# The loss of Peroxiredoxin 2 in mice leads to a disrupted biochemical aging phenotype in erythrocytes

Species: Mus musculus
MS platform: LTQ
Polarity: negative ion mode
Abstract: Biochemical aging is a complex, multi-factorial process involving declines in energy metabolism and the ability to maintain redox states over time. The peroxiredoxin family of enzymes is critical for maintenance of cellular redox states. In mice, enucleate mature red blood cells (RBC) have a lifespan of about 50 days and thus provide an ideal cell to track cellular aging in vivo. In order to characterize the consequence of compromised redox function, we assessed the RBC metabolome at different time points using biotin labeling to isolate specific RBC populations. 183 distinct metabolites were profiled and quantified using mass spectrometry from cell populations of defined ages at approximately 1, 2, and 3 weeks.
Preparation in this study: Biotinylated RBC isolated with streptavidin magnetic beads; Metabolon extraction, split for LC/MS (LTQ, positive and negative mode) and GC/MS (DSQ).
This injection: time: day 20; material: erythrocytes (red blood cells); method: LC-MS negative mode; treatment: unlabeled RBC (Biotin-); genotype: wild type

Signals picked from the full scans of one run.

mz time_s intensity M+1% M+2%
272.9 181 1.5e3 - -
326.6 181 1.2e3 - -
308.7 181 9.3e2 - -
266.3 182 1.1e3 - -
268.1 182 2.3e3 - -
236.2 182 1.0e3 - -
312.5 182 1.9e3 - -
356.7 182 1.7e3 - -
397.0 182 9.8e2 - -
604.4 183 2.0e3 36 -
372.6 183 1.5e3 - -
440.4 183 1.2e3 - -
418.4 183 1.2e3 - -
434.3 183 9.4e2 - -
603.4 183 3.1e3 - -
334.7 183 2.3e3 - -
555.9 183 1.8e3 45 -
350.4 184 1.1e3 - -
313.3 184 1.3e3 - -
202.3 185 2.3e3 - -
274.4 185 1.3e3 - -
386.8 185 1.1e3 - -
350.8 185 9.6e2 - -
432.3 185 9.4e2 - -
250.7 185 4.1e3 22 -
286.7 185 1.4e3 - -
374.7 185 1.2e3 - -
264.1 185 1.0e3 - -
226.1 186 1.3e4 - -
228.1 186 5.8e3 - -
462.2 186 4.5e3 24 -
315.7 186 9.6e2 - -
385.2 187 1.5e3 - -
192.1 187 1.4e3 - -
311.2 187 2.5e3 - -
156.3 187 1.9e3 - -
327.9 187 5.5e3 - -
511.0 187 4.8e3 24 -
302.8 187 4.3e3 - -
278.0 187 1.9e3 - -
775.7 187 1.4e3 54 -
216.5 187 1.3e3 - -
293.2 187 1.2e3 - -
262.2 187 9.8e2 - -
488.7 188 1.2e4 24 9
305.0 188 1.1e4 - -
508.9 188 7.4e3 32 -
287.7 188 6.9e3 - -
289.8 188 6.6e3 24 -
325.8 188 6.0e3 32 -
507.0 188 3.7e3 - -
289.1 188 2.6e3 - -
280.1 188 2.4e3 - -
301.2 188 2.1e3 - -
278.2 188 1.8e3 - -
773.8 188 1.5e3 69 -
429.0 188 1.3e3 - -
259.9 188 1.0e3 - -
144.4 188 4.0e3 - -
259.1 188 2.0e3 - -
261.2 188 1.9e3 - -
302.2 188 1.5e3 - -
647.3 189 3.6e3 37 -
316.8 189 3.3e3 - -
120.4 189 3.2e3 - -
329.0 189 2.5e3 - -
298.4 189 1.1e3 - -
462.1 189 1.1e4 36 10
484.1 189 1.8e3 - -
411.7 189 1.8e3 - -
592.7 189 1.3e3 - -
409.6 190 1.4e3 - -
493.7 190 1.0e3 - -
385.1 190 2.5e3 40 -
192.1 190 1.5e3 - -
361.0 190 1.1e3 - -
339.1 190 1.0e3 - -
315.3 191 9.8e2 - -
372.8 192 1.5e3 - -
286.8 192 1.4e3 - -
325.0 192 1.3e3 - -
456.4 193 1.3e3 - -
462.1 193 6.1e3 41 -
418.4 193 1.5e3 - -
531.5 193 1.0e3 - -
443.5 193 1.1e3 - -
432.8 194 1.1e3 - -
379.0 194 1.0e3 - -
401.0 194 9.2e2 - -
328.4 194 1.5e3 - -
394.7 194 1.1e3 - -
296.2 194 1.1e3 - -
266.7 195 1.9e3 - -
385.1 195 1.4e3 - -
264.3 195 1.3e3 - -
258.8 195 1.2e3 - -
360.9 195 1.0e3 - -
511.7 195 9.9e2 47 -
325.5 195 9.6e2 - -
467.2 196 1.3e3 - -
492.2 196 9.9e2 51 -
197.0 196 5.0e3 - -
293.1 196 1.1e3 - -
234.2 196 9.9e2 - -
303.4 196 9.3e2 - -
483.1 196 9.3e2 45 -
202.3 197 3.0e3 - -
357.5 197 1.1e3 - -
226.2 197 9.8e2 - -
120.4 197 3.1e3 - -
250.2 197 2.2e3 - -
300.7 197 1.1e3 - -
259.2 197 9.9e2 - -
240.1 198 2.6e3 - -
502.5 198 1.0e3 - -
280.3 198 1.1e3 - -
427.9 198 1.0e3 - -
526.1 199 1.7e3 - -
373.1 199 2.8e3 - -
735.5 199 1.7e3 - -
217.0 199 1.4e3 - -
288.4 199 1.1e3 - -
493.5 199 1.0e3 - -
417.5 200 1.5e3 - -
462.7 200 1.3e3 - -
345.5 200 9.4e2 - -
556.0 200 9.2e2 52 -
245.0 200 4.9e3 - -
527.1 200 1.2e3 44 -
624.3 200 9.5e2 - -
329.6 200 9.2e2 - -
246.2 201 2.0e3 - -
314.6 201 1.6e3 - -
440.8 201 1.5e3 - -
434.3 201 1.0e3 - -
435.3 201 9.6e2 - -
461.9 201 9.2e2 - -
272.5 201 1.3e3 - -
431.0 201 1.1e3 - -
310.5 201 1.0e3 - -
208.1 202 5.2e3 - -
309.1 202 9.5e2 - -
330.6 202 2.8e3 - -
209.1 202 1.8e3 - -
247.2 202 1.4e3 - -
331.9 202 1.2e3 - -
396.1 202 9.7e2 - -
252.0 203 8.4e3 - -
144.3 203 3.3e3 - -
500.6 203 1.2e3 - -
522.6 203 1.1e3 - -
433.8 203 9.3e2 - -
480.0 203 9.2e2 - -
142.2 203 4.0e3 - -
370.4 203 9.8e2 - -
303.1 204 1.0e3 - -
237.2 204 1.2e3 - -
547.6 204 1.0e3 - -
396.4 204 9.8e2 - -
298.2 204 9.2e2 - -
430.8 204 9.5e2 - -
208.1 205 4.8e3 - -
313.2 205 3.4e3 - -
434.2 205 1.7e3 - -
502.2 205 9.7e2 - -
392.7 205 9.7e2 - -
328.5 205 2.0e3 - -
267.1 205 1.5e3 - -
488.4 205 1.2e3 - -
456.0 205 1.1e3 - -
586.9 205 9.4e2 - -
272.8 206 1.5e3 - -
348.5 206 9.9e2 - -
268.2 206 9.8e2 - -
432.2 207 4.0e3 34 -
416.9 207 1.9e3 - -
224.1 207 1.2e3 - -
418.7 207 1.9e3 - -
454.1 207 1.1e3 - -
332.3 207 1.0e3 - -
525.8 207 1.0e3 - -
156.2 208 1.2e3 - -
314.5 208 1.1e3 - -
412.6 208 1.3e3 - -
286.9 208 1.3e3 - -
240.2 209 1.3e3 - -
378.4 209 1.1e3 - -
154.2 209 2.2e3 - -
462.4 209 1.3e3 - -
433.5 209 1.1e3 - -
263.1 209 9.9e2 - -
247.9 209 9.3e2 - -
164.1 210 8.8e3 - -
264.8 210 1.4e3 - -
226.1 210 1.3e3 - -
192.1 210 1.3e3 - -
474.8 210 9.8e2 - -
450.6 210 9.5e2 - -
149.1 210 1.1e4 - -
233.1 210 1.3e3 - -
455.9 210 1.3e3 - -
502.5 210 1.1e3 - -
356.7 210 2.1e3 - -
327.2 210 1.1e3 - -
160.2 211 1.7e3 - -
373.5 211 1.5e3 - -
414.5 211 1.0e3 - -
540.3 211 9.2e2 - -
144.3 212 8.4e3 - -
266.6 212 1.8e3 - -
350.0 212 1.4e3 - -
315.2 212 1.2e3 - -
419.4 212 1.0e3 - -
441.7 212 1.0e3 - -
492.3 212 1.0e3 - -
473.9 212 9.7e2 - -
448.4 212 1.1e3 - -
370.4 212 9.5e2 - -
250.2 213 1.6e3 - -
624.0 213 1.0e3 - -
370.7 213 1.4e3 - -
404.7 213 1.2e3 - -
395.8 213 1.0e3 - -
415.1 213 9.5e2 - -
313.0 214 2.1e3 - -
634.6 214 9.8e2 - -
202.3 214 2.2e3 - -
476.2 214 1.3e3 - -
493.4 214 1.0e3 - -
367.4 214 9.8e2 - -
308.5 214 9.6e2 - -
272.5 215 1.5e3 - -
953.2 215 9.5e2 - -
407.8 215 9.3e2 - -
282.6 215 1.8e3 - -
244.1 215 1.6e3 - -
374.7 215 1.5e3 - -
378.5 215 1.1e3 - -
420.8 215 9.6e2 - -
501.9 216 1.2e3 - -
259.1 216 1.2e3 - -
252.2 216 1.1e3 - -
300.3 216 1.1e3 - -
518.4 216 9.3e2 - -
396.5 216 1.8e3 - -
293.1 216 1.6e3 33 -
258.6 216 1.5e3 - -
395.0 216 1.5e3 - -
434.6 216 1.3e3 - -
286.6 216 1.3e3 - -
343.2 217 1.5e3 - -
326.3 217 1.2e3 - -
545.3 217 1.1e3 - -
492.2 217 9.8e2 - -
245.9 217 9.5e2 - -
469.1 217 5.4e3 38 17
502.4 217 1.4e3 - -
491.1 217 1.3e3 - -
451.4 217 1.3e3 - -
268.2 217 1.2e3 - -
314.9 217 1.1e3 - -
513.0 218 2.3e3 35 -
280.4 218 1.2e3 - -
372.8 218 1.9e3 - -
424.7 218 1.3e3 - -
328.0 218 1.3e3 - -
268.5 218 1.3e3 - -
464.2 218 1.2e3 42 -
539.6 218 1.0e3 - -
331.6 218 9.5e2 - -
221.1 219 3.7e3 - -
329.0 219 2.0e3 - -
222.2 219 1.2e3 - -
302.2 219 1.2e3 - -
375.3 219 1.1e3 - -
494.2 219 1.1e3 - -
304.9 219 9.3e2 - -
224.1 219 1.2e3 - -
315.4 219 1.1e3 - -
309.2 219 9.6e2 - -
444.6 220 1.1e3 - -
456.5 220 1.7e3 - -
506.2 220 1.3e3 - -
220.3 220 1.3e3 - -
412.0 220 1.1e3 - -
350.0 220 9.8e2 - -
479.6 221 1.3e3 - -
478.5 221 1.3e3 - -
363.0 221 1.3e3 - -
110.2 221 1.1e3 - -
453.8 221 1.0e3 - -
144.3 221 5.5e3 - -
325.3 221 2.7e3 - -
396.4 221 1.2e3 - -
387.8 221 1.2e3 - -
363.2 221 1.0e3 - -
432.6 221 1.0e3 - -
372.6 221 1.8e3 - -
415.4 221 1.2e3 - -
389.8 221 1.1e3 - -
559.1 221 1.0e3 - -
402.7 221 1.0e3 - -
366.3 221 9.8e2 - -
408.8 222 1.2e3 - -
502.6 222 1.1e3 - -
452.6 222 1.0e3 - -
463.7 222 9.8e2 - -
474.8 222 9.6e2 - -
445.4 222 9.4e2 - -
396.0 222 2.0e3 - -
503.4 222 1.1e3 - -
484.4 222 1.1e3 - -
585.6 222 1.0e3 47 -
313.2 222 9.3e2 - -
416.9 223 1.6e3 - -
480.0 223 1.0e3 - -
397.1 223 1.0e3 - -
457.5 223 9.6e2 - -
439.6 223 1.0e3 - -
433.4 223 9.6e2 - -
508.0 224 1.2e3 - -
314.4 224 1.2e3 - -
367.3 224 1.1e3 - -
414.0 224 1.0e3 - -
233.1 224 1.4e3 - -
392.5 224 1.2e3 - -
455.4 224 1.0e3 - -
325.8 225 1.1e3 - -
601.4 225 1.1e3 - -
376.1 225 9.6e2 - -
373.2 225 1.9e3 - -
267.0 225 1.8e3 - -
234.1 225 9.5e2 - -
350.2 226 1.4e3 - -
443.5 226 1.4e3 - -
497.0 226 1.0e3 - -
338.6 226 9.2e2 - -
250.2 226 2.1e3 - -
446.8 226 1.7e3 - -
482.6 226 1.3e3 - -
492.0 226 9.2e2 - -
417.7 226 1.7e3 - -
300.4 226 1.4e3 - -
342.9 226 1.0e3 - -
434.1 227 1.6e3 - -
274.2 227 1.2e3 - -
341.6 227 9.7e2 - -
301.1 228 2.4e3 - -
356.7 228 2.9e3 - -
328.3 228 2.2e3 - -
418.4 228 2.0e3 - -
362.6 228 1.7e3 - -
502.2 228 1.3e3 - -
461.1 228 1.0e3 - -
367.7 228 9.5e2 - -
500.2 229 1.4e3 - -
344.0 229 1.3e3 - -
432.7 229 1.2e3 - -
394.4 229 9.8e2 - -
513.6 229 9.3e2 28 -
204.2 229 2.2e3 - -
493.9 229 1.4e3 - -
417.1 229 1.3e3 - -
285.3 229 1.3e3 - -
428.5 229 1.2e3 - -
388.2 229 1.2e3 - -
476.7 229 1.1e3 - -
397.4 229 1.1e3 - -
366.8 229 1.1e3 - -
385.3 229 1.0e3 - -
281.2 230 1.2e4 24 -
462.4 230 1.4e3 - -
374.3 230 1.0e3 - -
522.1 230 1.0e3 - -
606.7 230 9.5e2 - -
396.5 230 1.4e3 - -
280.3 230 1.2e3 - -
387.2 230 1.2e3 - -
409.5 230 1.0e3 - -
328.7 231 2.2e3 - -
422.0 231 9.9e2 - -
630.7 231 1.2e3 - -
523.0 231 1.1e3 - -
419.4 231 9.3e2 - -
397.8 232 1.5e3 - -
398.9 232 1.3e3 - -
252.5 232 1.3e3 - -
433.6 232 1.3e3 - -
479.0 232 1.0e3 - -
275.0 232 1.5e3 - -
314.2 232 1.4e3 - -
384.7 232 1.4e3 - -
345.6 232 1.3e3 - -
372.6 232 2.3e3 - -
442.8 232 1.2e3 - -
357.4 232 1.1e3 - -
533.2 232 1.0e3 - -
517.2 232 1.0e3 - -
351.3 232 9.8e2 - -
338.1 232 9.2e2 - -
